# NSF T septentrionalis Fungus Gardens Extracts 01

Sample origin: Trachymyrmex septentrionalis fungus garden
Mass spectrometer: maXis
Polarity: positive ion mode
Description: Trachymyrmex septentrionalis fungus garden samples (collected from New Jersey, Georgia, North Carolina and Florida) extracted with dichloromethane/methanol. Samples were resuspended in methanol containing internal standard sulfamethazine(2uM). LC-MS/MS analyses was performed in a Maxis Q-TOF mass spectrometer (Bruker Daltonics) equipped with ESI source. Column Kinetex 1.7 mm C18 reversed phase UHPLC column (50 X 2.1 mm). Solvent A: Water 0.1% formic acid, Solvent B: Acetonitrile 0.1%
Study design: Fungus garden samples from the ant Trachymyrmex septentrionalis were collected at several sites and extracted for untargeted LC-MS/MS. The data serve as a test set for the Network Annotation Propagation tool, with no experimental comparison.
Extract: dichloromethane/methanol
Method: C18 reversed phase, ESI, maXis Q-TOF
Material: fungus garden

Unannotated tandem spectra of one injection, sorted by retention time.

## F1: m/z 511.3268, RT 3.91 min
166.0932 (350)
177.1121 (999)
197.0376 (336)
250.9842 (516)
255.0867 (341)
287.1460 (285)
339.9675 (341)
375.2112 (230)
383.0666 (387)
385.4746 (331)
395.4687 (497)
396.8861 (368)
410.9673 (249)
429.0751 (290)
436.2198 (309)
449.0458 (331)
449.1318 (258)
451.1905 (276)
453.9539 (483)
462.1798 (331)

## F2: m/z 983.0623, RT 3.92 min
224.0959 (97)
354.2696 (64)
355.0653 (89)
412.2620 (71)
524.8668 (79)
577.9015 (81)
578.3467 (105)
623.8788 (64)
658.8731 (62)
661.9709 (73)
662.9318 (67)
668.9623 (79)
692.1469 (62)
714.0033 (100)
714.9365 (68)
725.7909 (63)
853.9606 (67)
905.4311 (72)
922.0003 (999)
922.0750 (175)
923.0106 (278)
980.5685 (64)

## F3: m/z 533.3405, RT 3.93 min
210.1115 (807)
219.1230 (511)
222.1382 (740)
303.1471 (747)
309.1959 (999)
319.1956 (570)
323.0950 (525)
331.9412 (570)
347.1051 (651)
354.9605 (784)
375.1912 (570)
384.0819 (666)
404.9744 (592)
415.0468 (533)
435.2060 (621)
435.8268 (540)
479.2484 (688)
480.8887 (548)
506.1716 (525)
513.2505 (747)
530.2666 (540)
530.8102 (577)

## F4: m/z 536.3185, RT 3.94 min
168.1051 (403)
177.1191 (622)
178.1255 (377)
221.1440 (609)
243.1274 (381)
261.1298 (473)
287.1448 (999)
299.2514 (364)
320.1522 (381)
332.2331 (364)
347.1766 (302)
369.9973 (434)
373.1678 (351)
376.9559 (407)
392.7108 (315)
395.1874 (464)
410.9932 (320)
453.0916 (372)
469.0297 (298)
479.2456 (556)
519.0385 (342)
534.2250 (394)

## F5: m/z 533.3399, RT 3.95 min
177.1138 (565)
213.0886 (876)
221.1394 (999)
263.1189 (704)
267.1220 (745)
280.9969 (647)
296.9539 (852)
300.1899 (672)
307.0520 (573)
312.2018 (549)
328.1918 (606)
337.1101 (557)
344.9835 (729)
351.2058 (802)
360.9607 (622)
361.9070 (852)
368.0452 (917)
375.2029 (819)
387.0051 (647)
391.9882 (672)
408.4547 (835)
435.2192 (827)

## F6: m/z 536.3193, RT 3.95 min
210.1130 (418)
239.1434 (396)
258.9615 (391)
272.0217 (592)
295.9765 (445)
308.0742 (581)
308.1802 (489)
317.1071 (505)
326.2122 (869)
328.2036 (494)
329.9220 (402)
345.1013 (418)
407.1898 (472)
409.0461 (429)
436.8694 (505)
437.1335 (521)
451.4890 (494)
454.1617 (440)
477.9854 (418)
481.0622 (456)
497.1996 (451)
513.2848 (999)

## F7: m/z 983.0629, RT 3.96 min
276.0577 (84)
353.1976 (63)
389.1411 (84)
430.1068 (66)
443.0110 (64)
542.7847 (89)
556.0923 (80)
615.0018 (55)
645.9183 (77)
655.6271 (135)
686.8010 (65)
699.7498 (60)
782.7404 (58)
787.0371 (81)
800.9849 (68)
822.8490 (59)
822.9059 (62)
901.8513 (59)
922.0060 (999)
923.0116 (187)
924.0161 (80)
962.4029 (270)

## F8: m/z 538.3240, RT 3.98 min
190.9002 (378)
199.9732 (315)
234.1026 (290)
242.0065 (432)
243.1196 (344)
279.9182 (348)
291.1320 (294)
297.9433 (319)
304.1454 (310)
309.1821 (294)
310.0766 (315)
310.9527 (298)
312.1937 (344)
365.1397 (306)
374.0197 (428)
401.1734 (310)
414.0260 (285)
416.0735 (361)
425.1888 (382)
425.2261 (466)
535.2880 (994)
535.7802 (999)

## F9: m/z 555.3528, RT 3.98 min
175.0961 (776)
188.1040 (834)
216.1169 (560)
221.1407 (582)
225.0561 (949)
239.0529 (525)
262.9213 (769)
313.2704 (589)
347.1667 (712)
356.6935 (755)
375.2066 (999)
401.0923 (560)
406.9090 (525)
415.9593 (597)
437.0097 (618)
438.8213 (604)
443.2530 (560)
445.2004 (554)
452.7986 (676)
480.2418 (554)
505.7689 (597)
535.2958 (805)

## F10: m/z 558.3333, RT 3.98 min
199.0950 (421)
221.1378 (999)
223.1324 (592)
252.1009 (445)
265.1663 (393)
285.1420 (568)
299.9813 (383)
303.1294 (478)
311.2509 (407)
341.2040 (478)
354.8929 (545)
376.2062 (426)
419.2211 (530)
435.2149 (525)
442.1405 (478)
446.3759 (454)
462.9711 (469)
471.0189 (474)
496.3302 (421)
535.2764 (592)
536.6411 (573)
554.7510 (616)

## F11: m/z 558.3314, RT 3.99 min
177.1064 (964)
189.1035 (651)
221.1355 (860)
259.9722 (851)
260.9370 (747)
266.1682 (755)
309.1808 (729)
313.0439 (694)
331.1900 (729)
345.0329 (651)
353.9543 (686)
374.9887 (999)
375.0909 (764)
423.0854 (634)
432.0237 (885)
468.1295 (790)
480.2390 (738)
494.9839 (677)
511.1613 (669)
529.1581 (755)
535.7969 (677)
555.2987 (694)

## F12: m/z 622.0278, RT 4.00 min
271.1272 (487)
274.0385 (330)
313.0888 (423)
317.1298 (339)
334.9432 (389)
357.2378 (379)
393.9277 (566)
397.0839 (300)
421.0996 (497)
454.9188 (300)
454.9826 (374)
477.9836 (595)
478.9305 (310)
482.8955 (349)
485.2721 (320)
485.3274 (453)
497.1587 (403)
507.1530 (418)
521.0856 (576)
539.9877 (999)
558.0072 (305)
603.1749 (305)

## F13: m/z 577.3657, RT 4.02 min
166.0867 (748)
191.0251 (483)
195.1214 (509)
215.0198 (574)
219.1198 (748)
221.1386 (999)
263.1239 (619)
287.1490 (458)
287.1759 (644)
326.1828 (477)
375.1934 (458)
377.9745 (554)
387.9819 (470)
391.1952 (915)
426.9745 (477)
431.8833 (522)
478.1740 (496)
484.9709 (458)
519.3277 (548)
562.2612 (541)
569.3077 (754)
575.2924 (522)

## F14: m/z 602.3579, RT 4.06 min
220.1288 (753)
221.1339 (694)
239.1512 (736)
243.1203 (584)
263.1151 (669)
285.0390 (575)
287.1489 (609)
328.2116 (728)
333.9637 (643)
385.9917 (584)
394.9374 (753)
419.2339 (762)
433.7485 (559)
439.4630 (686)
507.2996 (677)
522.9226 (999)
523.2639 (703)
531.3235 (745)
573.3534 (686)
602.3491 (626)

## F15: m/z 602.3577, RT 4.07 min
177.1136 (887)
221.1372 (999)
245.1561 (732)
261.9322 (543)
265.1647 (517)
367.9257 (706)
385.4757 (714)
387.0879 (740)
396.8225 (491)
400.9311 (827)
426.8228 (517)
430.9507 (620)
437.9201 (577)
440.9330 (818)
457.5133 (853)
478.1625 (973)
503.0099 (594)
520.2468 (827)
540.2406 (620)
542.0485 (766)
567.2986 (551)
586.3110 (749)

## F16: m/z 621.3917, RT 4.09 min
177.1098 (884)
219.1215 (601)
220.1204 (919)
227.0858 (999)
249.1218 (583)
283.1745 (557)
295.1143 (619)
371.2291 (858)
385.9449 (778)
423.0638 (566)
451.0628 (734)
480.8997 (539)
485.1438 (707)
497.1723 (884)
518.0684 (557)
520.7678 (690)
538.9724 (654)
540.0054 (690)
548.3464 (575)
569.0142 (619)
598.7694 (769)
619.2977 (699)

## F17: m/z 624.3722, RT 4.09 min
243.1576 (106)
275.1967 (117)
326.8982 (101)
330.9777 (75)
352.2295 (86)
353.0832 (79)
407.8590 (78)
432.5110 (124)
470.4602 (88)
479.2528 (128)
494.9229 (84)
499.3407 (84)
523.2775 (192)
538.9330 (106)
540.0191 (87)
558.0299 (167)
564.1384 (78)
583.3875 (97)
594.2346 (75)
612.3597 (82)
613.3469 (85)
622.0325 (999)

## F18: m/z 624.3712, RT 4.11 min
179.1116 (179)
259.0998 (92)
266.1665 (97)
283.0286 (99)
353.2714 (175)
364.9189 (107)
389.0230 (148)
395.2451 (111)
423.8470 (119)
428.6658 (144)
443.9865 (125)
456.8712 (101)
463.7848 (146)
478.0148 (177)
496.4574 (122)
526.0065 (92)
550.2869 (135)
561.4907 (90)
561.6338 (123)
569.3235 (138)
614.3732 (92)
622.0272 (999)

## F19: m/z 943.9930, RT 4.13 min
291.1856 (133)
339.1098 (127)
363.0304 (209)
364.0702 (185)
365.0020 (153)
466.9139 (100)
485.0868 (120)
523.9088 (109)
541.1035 (142)
549.1937 (105)
563.0074 (105)
564.7979 (144)
601.8078 (98)
639.0218 (138)
653.7916 (125)
705.0631 (129)
716.8931 (105)
722.7772 (129)
775.4861 (127)
847.8339 (122)
882.4517 (122)
943.9833 (999)

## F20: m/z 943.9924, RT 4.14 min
311.1384 (83)
420.8338 (71)
423.0486 (87)
433.5004 (71)
434.1056 (114)
446.8204 (104)
492.2726 (80)
496.0578 (80)
553.0026 (77)
563.0152 (104)
570.6613 (81)
595.3410 (83)
623.8665 (80)
630.8953 (106)
650.0539 (80)
708.8760 (83)
725.3804 (68)
749.7032 (142)
763.9644 (92)
848.3576 (94)
881.0698 (121)
943.9838 (999)

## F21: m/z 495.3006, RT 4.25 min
195.1269 (539)
218.1098 (697)
235.1345 (647)
243.1035 (546)
264.0223 (747)
288.1177 (661)
294.9358 (740)
301.9347 (546)
319.0818 (676)
320.1752 (575)
336.0258 (604)
339.0608 (647)
339.0833 (740)
361.1422 (647)
401.1886 (999)
403.2149 (604)
406.7124 (575)
424.8746 (618)
429.1981 (554)
491.7689 (712)
493.2786 (575)
495.2968 (639)

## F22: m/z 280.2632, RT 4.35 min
175.0078 (193)
200.1951 (111)
205.1045 (150)
209.9458 (44)
210.2476 (69)
221.1168 (106)
229.0329 (118)
235.1221 (109)
240.1739 (115)
241.1008 (126)
243.9809 (131)
255.0907 (92)
280.2630 (999)

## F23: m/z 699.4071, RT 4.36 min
195.1505 (554)
223.1430 (999)
277.1551 (668)
278.1597 (120)
279.1712 (145)
303.9839 (95)
323.2397 (104)
362.4243 (98)
375.0616 (144)
378.2041 (162)
379.2334 (143)
384.8211 (114)
395.2823 (107)
405.1496 (107)
423.2700 (252)
454.2604 (107)
542.0182 (101)
546.2923 (122)
554.9219 (95)
557.9915 (88)
600.9039 (116)
622.9982 (134)

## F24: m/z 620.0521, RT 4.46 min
177.1125 (999)
219.1210 (423)
221.1376 (448)
234.2335 (369)
239.0839 (448)
266.9489 (512)
274.9588 (384)
280.8456 (389)
310.1949 (443)
326.1341 (384)
328.9179 (458)
362.8823 (369)
371.9061 (443)
382.2207 (433)
389.0455 (369)
389.1300 (428)
417.2218 (472)
487.1641 (413)
542.3324 (521)
553.3215 (561)
558.0125 (389)
559.0095 (418)

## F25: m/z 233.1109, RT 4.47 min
193.0970 (16)
233.1101 (999)

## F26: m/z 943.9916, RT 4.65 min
195.0986 (109)
289.1694 (111)
346.1757 (97)
440.9340 (121)
442.8731 (94)
443.1135 (108)
452.7428 (97)
517.0096 (101)
574.7765 (103)
581.7196 (125)
608.8342 (178)
619.2107 (103)
663.8635 (105)
689.0665 (152)
703.8868 (114)
753.0880 (100)
773.0383 (105)
794.9576 (101)
815.0365 (137)
835.9725 (149)
849.1076 (111)
943.9881 (999)

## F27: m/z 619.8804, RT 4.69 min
174.0706 (497)
177.1114 (999)
188.1019 (473)
210.1292 (622)
218.0389 (568)
221.1363 (843)
235.0727 (508)
327.1967 (604)
347.1765 (437)
366.8691 (557)
372.1797 (634)
382.1334 (437)
422.1857 (485)
435.0378 (634)
452.0026 (490)
461.1353 (502)
481.2459 (568)
522.9650 (485)
540.7536 (544)
582.8374 (455)
599.5283 (443)
618.3762 (473)

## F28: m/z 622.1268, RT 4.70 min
168.1071 (809)
178.1181 (528)
189.1105 (633)
259.1147 (697)
359.9161 (619)
374.2007 (661)
386.9228 (605)
387.8621 (999)
394.0177 (528)
417.0942 (514)
447.9252 (626)
451.9078 (563)
459.2804 (626)
478.2173 (507)
481.4117 (591)
495.6606 (669)
508.7341 (732)
515.2662 (528)
563.2160 (577)
567.2686 (584)
598.3263 (690)
620.5989 (556)

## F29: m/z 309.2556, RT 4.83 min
182.1572 (753)
183.1623 (84)
200.8654 (76)
209.1361 (112)
209.1679 (362)
209.8809 (33)
210.1520 (999)
211.1526 (216)
220.0168 (76)
220.0641 (100)
222.8569 (72)
226.0716 (93)
229.1543 (109)
230.0474 (93)
266.0813 (48)
309.2539 (168)

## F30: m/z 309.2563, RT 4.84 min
182.1552 (677)
183.1613 (83)
189.0932 (59)
210.1515 (999)
210.1840 (69)
211.1133 (104)
211.1521 (173)
212.1518 (59)
212.7837 (54)
215.8728 (46)
219.0198 (52)
228.2300 (54)
229.0753 (67)
254.9787 (62)
264.1143 (60)
266.1033 (52)
266.1963 (76)
275.0706 (27)
284.1889 (49)
293.1785 (62)
309.2587 (153)

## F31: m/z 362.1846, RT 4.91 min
181.1040 (228)
185.0113 (927)
202.0971 (159)
203.0215 (377)
207.9894 (210)
221.0332 (868)
235.9725 (205)
245.0952 (353)
248.1225 (236)
249.1242 (213)
251.1262 (318)
257.1231 (443)
267.0920 (443)
268.0891 (159)
269.1328 (179)
279.0275 (261)
285.0996 (999)
293.1240 (174)
303.0640 (182)
306.2164 (154)
321.1549 (192)
343.1456 (213)

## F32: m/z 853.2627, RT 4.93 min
177.1207 (249)
188.1033 (421)
195.1297 (150)
251.1248 (436)
397.1537 (148)
461.3853 (249)
480.7639 (218)
514.1104 (147)
523.2740 (174)
540.0724 (157)
550.9719 (269)
560.9839 (150)
583.6177 (143)
604.5718 (215)
642.7336 (177)
675.9777 (181)
691.8741 (188)
749.6510 (141)
764.5714 (150)
789.7514 (153)
808.0064 (999)
809.0231 (230)

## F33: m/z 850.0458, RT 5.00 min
227.1083 (108)
240.0675 (111)
245.2275 (113)
251.1241 (215)
265.7107 (169)
273.0598 (99)
299.2540 (207)
444.9276 (145)
454.9133 (96)
461.3022 (126)
498.3304 (105)
507.2747 (147)
525.0995 (120)
578.2197 (116)
587.0563 (102)
637.0244 (98)
648.9735 (98)
676.1492 (113)
677.4577 (103)
807.9962 (999)
809.0245 (237)
810.0134 (152)

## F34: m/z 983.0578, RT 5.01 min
305.1509 (130)
353.1354 (81)
359.0306 (74)
482.8139 (75)
523.4642 (83)
532.8298 (76)
562.6636 (89)
577.0323 (81)
647.9453 (104)
667.0425 (98)
671.0027 (110)
673.2397 (107)
686.0153 (101)
694.5187 (77)
708.2224 (82)
728.4730 (94)
846.4026 (94)
861.1676 (100)
864.9982 (77)
922.0039 (999)
924.0079 (144)
968.6683 (141)

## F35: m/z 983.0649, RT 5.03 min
251.1369 (127)
271.1345 (115)
289.1689 (151)
300.1157 (143)
377.2556 (107)
448.9032 (134)
467.0318 (113)
549.0541 (164)
580.9149 (122)
609.9792 (132)
653.8319 (121)
670.7451 (138)
757.5411 (116)
763.8068 (103)
769.0541 (118)
786.0207 (124)
881.0065 (156)
889.9395 (105)
922.0089 (999)
923.0164 (434)
923.2316 (167)
965.3078 (248)

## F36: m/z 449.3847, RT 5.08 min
225.1950 (847)
225.2325 (63)
226.2181 (83)
260.9951 (45)
295.1215 (47)
309.0298 (51)
320.1450 (64)
327.0535 (69)
331.1260 (55)
337.0258 (999)
337.0978 (43)
338.0257 (96)
339.0304 (110)
345.9978 (46)
353.9628 (75)
355.0342 (51)
363.1600 (45)
390.2283 (55)
393.0864 (393)
395.0900 (43)
430.2987 (48)
447.2907 (53)

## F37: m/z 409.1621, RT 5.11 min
188.1071 (57)
195.1229 (71)
246.1553 (91)
249.0256 (113)
258.8909 (53)
268.1559 (32)
276.9530 (68)
279.0069 (103)
279.8036 (57)
294.1134 (74)
312.1674 (80)
317.9359 (45)
318.9703 (49)
339.2256 (73)
358.1678 (67)
365.1575 (123)
371.1829 (57)
406.2793 (65)
409.1654 (999)

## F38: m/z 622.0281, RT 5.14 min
179.9978 (181)
242.1139 (134)
294.9807 (140)
303.1817 (130)
360.9593 (144)
361.1073 (181)
368.0846 (138)
369.1885 (165)
399.1298 (197)
405.0020 (158)
406.7140 (152)
413.9641 (169)
436.9880 (203)
437.1783 (148)
448.3229 (197)
465.0326 (205)
477.9975 (173)
526.2942 (197)
559.3540 (208)
563.2430 (150)
596.3417 (175)
622.0320 (999)

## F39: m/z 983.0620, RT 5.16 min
183.0297 (103)
251.1324 (85)
252.1279 (77)
291.1526 (77)
337.1094 (74)
363.9968 (90)
381.1590 (96)
383.9141 (83)
426.1714 (105)
464.1641 (128)
512.2559 (74)
531.1035 (107)
532.1193 (78)
562.1227 (87)
573.0135 (77)
577.2014 (121)
608.0659 (128)
636.7571 (80)
804.1628 (103)
909.1643 (101)
922.0015 (999)
923.0191 (110)

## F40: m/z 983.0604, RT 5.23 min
224.9538 (129)
283.9796 (154)
299.0610 (167)
367.0911 (146)
425.1521 (150)
517.7844 (124)
539.2112 (195)
546.9498 (122)
578.2457 (129)
590.3954 (133)
613.8565 (245)
628.0789 (152)
701.0069 (154)
719.1769 (146)
729.8550 (156)
740.9890 (161)
749.7273 (126)
756.6359 (148)
788.3142 (124)
792.1882 (150)
922.0042 (999)
923.0345 (332)

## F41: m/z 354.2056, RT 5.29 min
171.0852 (177)
177.0661 (117)
181.9888 (114)
195.0813 (134)
197.1362 (137)
209.0456 (127)
213.0926 (999)
214.0942 (119)
223.0871 (115)
256.9452 (54)
264.9113 (74)
279.1718 (129)
287.8817 (177)
294.1388 (90)
296.1559 (94)
329.0251 (179)

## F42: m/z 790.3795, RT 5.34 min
267.1223 (418)
268.1252 (58)
281.1001 (60)
286.0967 (57)
346.1249 (49)
369.1691 (34)
387.1801 (999)
388.1830 (213)
389.1867 (23)
404.2068 (23)
409.1619 (413)

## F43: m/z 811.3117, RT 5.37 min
188.0891 (20)
301.0941 (21)
308.7691 (21)
364.0239 (25)
377.2299 (28)
409.1595 (253)
410.1653 (119)
421.1619 (22)
423.1928 (28)
425.1354 (999)
425.1916 (39)
426.1414 (287)
427.1366 (78)
461.1449 (24)
474.8293 (21)
574.2420 (21)
602.3317 (28)

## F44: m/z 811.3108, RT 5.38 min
253.0355 (31)
269.1069 (26)
279.1316 (27)
298.9889 (31)
330.9738 (29)
333.1776 (28)
383.8916 (22)
389.1765 (23)
409.1572 (195)
409.3014 (23)
410.1634 (34)
411.1589 (51)
425.1339 (999)
426.1370 (253)
426.2551 (21)
427.1367 (163)
435.9862 (41)
443.1477 (26)
623.2294 (26)
629.6948 (32)
632.9777 (27)
775.1496 (23)

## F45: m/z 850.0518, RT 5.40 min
254.1819 (160)
360.9569 (161)
369.2573 (150)
409.1658 (134)
410.1590 (393)
415.8787 (143)
425.1173 (232)
442.9665 (158)
443.1229 (141)
464.1244 (145)
528.1211 (138)
568.6108 (176)
571.1450 (141)
615.8974 (143)
682.9859 (165)
685.7909 (147)
703.6330 (143)
725.0417 (141)
731.2527 (138)
736.6134 (161)
808.0050 (999)
809.0106 (364)

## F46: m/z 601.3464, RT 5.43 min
206.0206 (227)
231.0563 (102)
249.0648 (537)
332.2686 (187)
344.9777 (105)
350.2690 (999)
351.2721 (219)
375.3012 (186)
376.2941 (212)
381.0392 (113)
387.0531 (104)
410.1643 (108)
430.2374 (108)
448.2411 (364)
455.2516 (188)
466.2489 (326)
467.2617 (124)
473.2753 (449)
487.1530 (130)
502.1291 (95)
509.3049 (120)
595.3858 (106)

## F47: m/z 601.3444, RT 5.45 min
206.0215 (471)
219.8973 (146)
249.0617 (617)
250.0672 (248)
345.2106 (264)
350.2701 (999)
351.2924 (140)
357.1657 (168)
365.1894 (168)
391.0486 (165)
396.0491 (165)
404.0408 (140)
410.1605 (166)
416.0416 (142)
430.2357 (428)
448.2365 (238)
456.2736 (240)
466.2595 (319)
467.2650 (185)
473.2793 (344)
475.9232 (178)
585.3793 (149)

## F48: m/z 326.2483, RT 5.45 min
188.1086 (145)
191.0301 (118)
191.1422 (145)
211.1402 (107)
223.1457 (112)
225.1301 (79)
249.0438 (100)
269.0320 (136)
271.2043 (98)
281.1879 (999)
282.1968 (171)
297.1485 (169)
315.0742 (119)

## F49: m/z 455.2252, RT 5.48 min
191.1030 (65)
195.9978 (61)
209.0788 (61)
212.1004 (90)
225.0172 (58)
253.0698 (113)
265.1189 (89)
265.1766 (87)
270.9362 (82)
282.1413 (68)
293.0055 (64)
298.2112 (65)
309.1844 (61)
320.9529 (94)
340.8830 (71)
361.1809 (91)
363.3002 (72)
395.2061 (66)
417.3089 (64)
420.9240 (85)
453.1985 (87)
455.2234 (999)

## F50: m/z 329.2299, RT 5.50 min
185.0137 (151)
209.1263 (90)
223.1029 (132)
226.1198 (108)
230.1134 (174)
233.0887 (97)
233.1307 (99)
246.1289 (999)
248.1432 (204)
250.1582 (134)
269.1021 (151)
270.1267 (135)
287.1161 (73)
292.7951 (113)
295.2052 (137)
311.1588 (75)
313.1749 (73)
313.2095 (84)
315.1216 (94)
315.2227 (85)
329.2335 (722)

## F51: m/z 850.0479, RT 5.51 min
248.0699 (77)
309.2193 (83)
329.1638 (92)
369.9425 (70)
373.1827 (80)
398.2508 (95)
439.1279 (86)
468.0560 (80)
535.1714 (72)
556.1326 (79)
590.5272 (74)
619.1845 (72)
631.0139 (87)
648.1196 (84)
679.0049 (75)
693.8613 (72)
696.8325 (73)
720.9539 (80)
807.9962 (999)
808.9998 (168)
809.9976 (113)
844.3595 (87)

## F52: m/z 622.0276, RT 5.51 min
181.0630 (116)
193.0719 (116)
231.0895 (121)
304.0967 (162)
313.8013 (134)
321.0672 (134)
323.9250 (141)
339.1873 (124)
360.4407 (123)
368.2381 (145)
391.1290 (126)
394.9665 (121)
400.1911 (123)
406.9477 (152)
409.1748 (204)
425.0715 (121)
478.9797 (142)
486.3189 (137)
519.9740 (139)
540.0310 (178)
573.1711 (121)
622.0231 (999)

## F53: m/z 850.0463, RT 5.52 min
217.0954 (77)
335.0647 (90)
433.1760 (76)
441.0771 (69)
495.0827 (98)
517.0478 (69)
590.4852 (87)
611.9887 (83)
617.5972 (89)
646.4785 (100)
649.1526 (81)
657.2405 (83)
662.2772 (78)
672.5269 (80)
677.2084 (82)
682.7192 (95)
704.9775 (91)
772.9523 (76)
807.9941 (999)
808.0535 (188)
808.9846 (149)
809.0280 (99)

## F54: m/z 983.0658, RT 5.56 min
248.9516 (183)
277.1415 (137)
299.0130 (179)
338.1110 (147)
409.1759 (167)
466.9266 (137)
482.0551 (137)
489.0865 (133)
531.4933 (151)
541.0280 (151)
641.3837 (137)
702.7934 (199)
720.0897 (141)
756.9622 (153)
827.7820 (155)
843.0030 (161)
843.9736 (151)
922.0051 (999)
923.0517 (474)
944.9315 (137)
948.8796 (157)
975.8471 (153)

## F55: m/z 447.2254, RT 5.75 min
175.0196 (107)
177.0897 (117)
227.0441 (70)
231.0757 (271)
232.1855 (114)
239.0388 (87)
253.1444 (58)
265.1579 (190)
266.1603 (58)
275.0669 (157)
284.0952 (53)
297.1195 (70)
331.1329 (999)
332.1315 (75)
333.1394 (64)
347.1330 (108)
355.0817 (71)
368.0398 (76)
368.2497 (64)
375.1882 (83)
428.2911 (80)
447.2292 (82)

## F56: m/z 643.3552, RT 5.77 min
184.0388 (224)
193.1067 (160)
206.0199 (611)
207.0535 (216)
231.0616 (172)
245.0451 (133)
248.0329 (999)
249.0627 (495)
266.0438 (247)
273.0699 (199)
284.0549 (536)
291.0725 (625)
293.2131 (138)
327.1027 (224)
332.9727 (168)
337.1088 (150)
358.9667 (155)
377.2070 (152)
405.1475 (158)
409.1817 (199)
516.9358 (132)
562.9815 (155)

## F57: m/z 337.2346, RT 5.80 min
187.1455 (76)
189.1260 (86)
225.1302 (49)
236.1633 (71)
255.1181 (32)
256.2630 (63)
301.0634 (102)
314.0794 (71)
317.0099 (77)
317.2036 (115)
335.2163 (74)
337.2393 (999)

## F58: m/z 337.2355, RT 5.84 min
222.1270 (70)
253.1035 (62)
254.1048 (59)
263.9374 (64)
274.0465 (40)
281.1253 (81)
285.1715 (45)
299.1730 (116)
307.1969 (101)
315.1863 (72)
321.2090 (57)
335.2216 (78)
337.2345 (999)

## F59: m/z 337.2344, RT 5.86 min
171.1143 (60)
219.9769 (79)
224.9071 (65)
237.1228 (71)
254.1742 (85)
257.0686 (48)
276.1979 (59)
299.2188 (106)
302.2624 (60)
311.1294 (83)
318.2118 (58)
319.1609 (50)
322.2102 (62)
337.2327 (999)

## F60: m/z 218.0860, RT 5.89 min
175.0974 (654)
179.9888 (999)
210.0872 (765)

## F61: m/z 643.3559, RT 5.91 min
168.0632 (57)
175.0898 (59)
184.0457 (56)
186.0737 (156)
193.0968 (464)
206.0215 (382)
207.0171 (91)
224.0295 (69)
231.0544 (168)
232.0386 (102)
248.0319 (999)
249.0662 (603)
250.0729 (74)
266.0444 (477)
273.0618 (251)
284.0546 (970)
291.0736 (880)
299.2575 (135)
309.0820 (320)
327.0968 (118)
375.0049 (72)
487.2445 (69)

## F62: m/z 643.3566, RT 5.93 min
172.9071 (98)
184.0346 (96)
186.0762 (129)
193.0990 (600)
194.1008 (106)
206.0218 (454)
231.0554 (273)
232.0343 (85)
248.0301 (731)
249.0634 (619)
266.0438 (658)
267.0531 (128)
268.2605 (105)
273.0593 (201)
284.0528 (999)
291.0775 (639)
292.0834 (201)
299.2703 (114)
309.0891 (139)
327.0958 (84)
329.1015 (87)
458.1496 (98)

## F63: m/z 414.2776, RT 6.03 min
179.0816 (55)
182.9956 (64)
189.1133 (53)
226.1627 (57)
228.9747 (52)
237.1267 (999)
238.1374 (149)
276.9597 (64)
288.9612 (58)
307.1984 (58)
307.3153 (51)
313.0547 (50)
315.1781 (452)
317.8560 (54)
348.9091 (68)
352.1722 (61)
354.3036 (77)
372.0631 (51)
379.2102 (89)
383.1661 (57)
411.1849 (53)
412.2055 (57)
